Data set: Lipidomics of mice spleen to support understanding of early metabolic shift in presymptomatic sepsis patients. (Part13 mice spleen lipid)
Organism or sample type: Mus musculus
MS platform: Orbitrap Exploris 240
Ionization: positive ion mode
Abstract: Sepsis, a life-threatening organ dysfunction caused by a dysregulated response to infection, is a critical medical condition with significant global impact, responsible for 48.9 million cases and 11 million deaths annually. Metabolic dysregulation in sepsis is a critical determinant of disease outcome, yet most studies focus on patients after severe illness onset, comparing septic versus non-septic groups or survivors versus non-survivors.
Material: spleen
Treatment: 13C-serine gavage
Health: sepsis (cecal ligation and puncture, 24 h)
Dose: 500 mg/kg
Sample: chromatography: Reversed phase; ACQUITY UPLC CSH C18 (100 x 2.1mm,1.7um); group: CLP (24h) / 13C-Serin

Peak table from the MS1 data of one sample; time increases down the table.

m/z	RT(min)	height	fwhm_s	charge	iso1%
796.527	8.52	3.3e5	11	1	58
844.622	8.54	1.6e5	10	1	51
596.169	8.57	1.6e6	8	1	60
822.601	8.58	4.2e5	14	-	-
724.528	8.60	3.1e5	10	1	48
779.615	8.62	2.5e5	8	1	54
823.604	8.62	2.1e5	15	1	36
742.575	8.65	5.7e5	10	1	51
702.233	8.65	3.6e5	13	-	-
982.185	8.66	6.5e5	9	1	90
790.573	8.67	4.0e5	10	1	61
750.544	8.68	1.4e6	9	1	49
1010.216	8.68	6.6e5	9	1	95
996.201	8.68	3.4e5	9	1	91
954.154	8.69	1.6e6	9	1	84
1075.289	8.69	1.8e5	9	-	-
1074.288	8.69	1.6e5	9	-	-
911.218	8.70	3.2e5	11	1	91
852.231	8.70	2.8e5	10	1	86
910.218	8.71	3.5e5	11	-	-
875.182	8.71	2.5e5	8	1	88
703.233	8.71	1.7e5	12	-	-
880.262	8.71	1.6e5	12	-	-
700.235	8.73	9.9e5	13	1	67
282.905	8.74	2.6e5	56	-	-
711.566	8.79	4.4e5	9	1	47
772.585	8.81	1.9e6	11	1	51
760.198	8.83	2.0e5	10	-	-
761.201	8.83	1.7e5	11	1	70
766.538	8.84	1.2e6	10	1	48
932.622	8.84	4.3e5	9	1	64
742.538	8.86	8.9e5	11	1	49
794.508	8.89	1.8e5	15	-	-
816.588	8.91	1.1e6	13	-	-
1161.234	8.91	8.3e5	11	-	-
800.558	8.91	3.5e5	10	1	56
1132.201	8.92	3.9e5	10	1	89
615.461	8.92	1.6e5	7	-	-
1104.171	8.94	1.7e6	11	1	108
1146.215	8.94	2.1e5	9	1	103
886.632	8.95	1.4e6	9	1	58
371.240	8.95	5.3e5	12	-	-
817.591	8.95	5.3e5	13	-	-
892.432	8.95	1.8e5	9	-	-
797.617	8.96	1.2e6	15	-	-
1160.232	8.96	7.8e5	10	-	-
1449.051	8.96	6.1e5	7	1	52
769.497	8.96	2.2e5	10	-	-
810.700	8.96	1.9e5	8	-	-
743.503	8.96	1.7e5	5	2	86
762.476	8.97	8.7e5	9	1	44
830.462	8.97	4.3e5	11	-	-
1134.200	8.97	3.7e5	9	1	64
808.480	8.97	3.5e5	10	1	49
1162.232	8.98	8.8e5	11	1	60
236.168	8.98	2.4e5	13	-	-
832.584	8.99	1.4e6	10	1	56
1448.048	8.99	7.2e5	7	-	-
768.493	8.99	5.5e5	9	-	-
848.557	8.99	3.6e5	9	1	72
728.539	8.99	1.9e5	7	-	-
766.573	9.01	6.7e5	11	-	-
753.585	9.01	5.1e5	9	1	55
831.465	9.01	2.0e5	9	-	-
852.249	9.01	1.8e5	14	1	50
968.296	9.02	3.0e5	5	1	94
1044.204	9.03	1.0e6	14	-	-
982.312	9.03	7.3e5	7	1	84
954.281	9.03	5.5e5	7	1	92
438.379	9.03	2.6e5	23	-	-
512.416	9.03	2.5e5	59	-	-
1100.266	9.03	2.3e5	7	1	81
927.250	9.05	1.5e6	7	-	-
928.249	9.05	1.5e6	8	1	55
891.212	9.05	1.3e6	9	1	83
714.250	9.05	8.1e5	9	1	70
856.583	9.06	1.8e6	9	1	54
1046.204	9.06	1.1e6	14	1	63
909.227	9.06	3.5e5	6	-	-
1460.095	9.06	2.6e5	5	-	-
470.369	9.06	2.4e5	5	-	-
798.601	9.07	7.4e5	16	1	52
872.555	9.07	6.3e5	9	-	-
770.561	9.07	2.5e5	4	-	-
1458.089	9.08	8.6e5	5	-	-
910.221	9.08	4.7e5	10	1	74
767.577	9.08	4.0e5	12	-	-
1045.202	9.09	1.2e6	13	-	-
793.555	9.09	9.8e5	8	1	27
755.542	9.09	8.6e5	8	-	-
806.568	9.09	3.7e5	4	-	-
808.662	9.10	4.4e5	9	-	-
862.623	9.10	3.1e5	9	-	-
823.635	9.10	3.0e5	11	-	-
227.450	9.10	2.7e5	5	-	-
558.422	9.10	2.2e5	6	-	-
1480.118	9.11	7.3e5	5	-	-
386.762	9.11	7.2e5	9	2	45
1459.093	9.11	5.8e5	7	-	-
747.062	9.11	3.5e5	8	-	-
912.221	9.11	2.9e5	6	-	-
792.554	9.12	1.8e6	9	-	-
841.527	9.12	7.2e5	11	1	57
918.525	9.12	6.6e5	10	-	-
893.540	9.12	6.3e5	10	-	-
1162.807	9.12	4.6e5	5	-	-
761.532	9.12	4.1e5	8	2	97
227.453	9.12	3.4e5	7	-	-
451.741	9.12	2.6e5	14	-	-
757.052	9.13	1.6e6	8	-	-
824.541	9.13	1.5e6	10	1	46
745.558	9.13	1.5e6	7	2	125
774.527	9.13	1.3e6	10	1	43
1112.837	9.13	1.2e6	6	2	71
754.046	9.13	1.1e6	8	-	-
203.086	9.13	1.0e6	10	-	-
890.530	9.13	7.6e5	12	1	54
1128.813	9.13	6.6e5	8	-	-
1154.818	9.13	5.7e5	4	2	83
1123.833	9.13	5.1e5	9	-	-
814.510	9.13	4.9e5	8	-	-
793.625	9.13	3.3e5	12	-	-
616.463	9.13	2.7e5	15	-	-
860.615	9.14	1.8e6	9	1	62
1484.102	9.14	1.3e6	8	1	108
768.552	9.14	1.1e6	9	1	56
1490.115	9.14	8.0e5	7	1	66
886.512	9.14	7.4e5	8	1	39
787.538	9.14	6.3e5	9	2	78
1488.110	9.14	6.2e5	5	-	-
1479.622	9.14	5.4e5	6	1	101
961.528	9.14	4.0e5	11	-	-
780.555	9.14	3.3e5	9	-	-
816.509	9.14	3.3e5	5	-	-
808.495	9.14	3.3e5	6	-	-
854.517	9.14	3.3e5	12	-	-
703.215	9.14	2.7e5	34	-	-
1146.329	9.15	1.2e6	7	2	100
1120.323	9.15	8.4e5	8	2	126
807.660	9.15	7.9e5	10	-	-
843.584	9.15	3.6e5	7	-	-
948.480	9.15	3.6e5	7	-	-
954.500	9.15	3.5e5	8	-	-
1185.306	9.15	3.5e5	7	-	-
629.194	9.15	3.1e5	12	-	-
1112.338	9.17	8.2e5	6	-	-
762.545	9.17	3.9e5	8	-	-
792.624	9.17	3.3e5	12	-	-
822.626	9.17	3.3e5	12	-	-
227.449	9.17	3.0e5	5	-	-
242.121	9.17	2.2e5	21	-	-
734.409	9.18	5.3e5	7	-	-
820.621	9.20	1.9e6	22	1	62
490.425	9.20	1.3e6	8	1	42
792.589	9.20	5.4e5	11	-	-
777.233	9.20	2.8e5	21	-	-
858.595	9.21	4.9e5	16	-	-
892.537	9.21	2.9e5	7	-	-
327.201	9.21	2.1e5	5	-	-
518.457	9.22	7.2e5	7	-	-
473.399	9.22	5.8e5	7	-	-
546.488	9.23	7.3e5	7	1	41
532.473	9.23	3.7e5	7	-	-
331.248	9.23	1.9e5	7	-	-
788.486	9.24	2.3e5	6	-	-
594.243	9.25	6.1e5	9	1	56
519.460	9.25	2.6e5	7	-	-
763.552	9.25	1.8e5	5	-	-
1494.149	9.26	1.7e5	11	-	-
222.112	9.28	2.8e5	76	-	-
859.603	9.29	1.8e5	4	-	-
716.436	9.29	1.7e5	9	-	-
512.416	9.30	2.6e5	14	-	-
1250.883	9.30	2.1e5	5	1	79
778.233	9.30	1.7e5	24	-	-
1194.818	9.31	1.4e6	8	1	76
1222.849	9.31	4.9e5	7	1	78
821.205	9.31	2.2e5	8	1	71
766.550	9.31	2.0e5	9	2	108
704.517	9.31	1.6e5	7	-	-
1215.746	9.32	9.7e5	7	1	74
1199.771	9.33	3.3e5	9	1	93
1236.857	9.33	3.1e5	7	1	68
820.203	9.33	1.7e5	8	-	-
862.634	9.34	6.6e5	12	1	64
770.062	9.34	2.7e5	12	-	-
470.369	9.34	1.8e5	39	-	-
1224.856	9.34	1.8e5	5	-	-
572.437	9.35	1.9e5	13	-	-
776.559	9.37	1.2e6	15	1	68
818.640	9.37	4.2e5	14	-	-
762.237	9.37	3.8e5	11	1	52
917.551	9.38	3.5e5	8	-	-
977.514	9.38	1.8e5	13	-	-
706.573	9.40	7.2e5	9	-	-
913.528	9.40	2.9e5	12	-	-
400.271	9.40	2.7e5	11	2	47
658.511	9.40	1.8e5	9	-	-
700.528	9.41	1.9e6	10	1	49
726.543	9.41	1.4e6	11	1	46
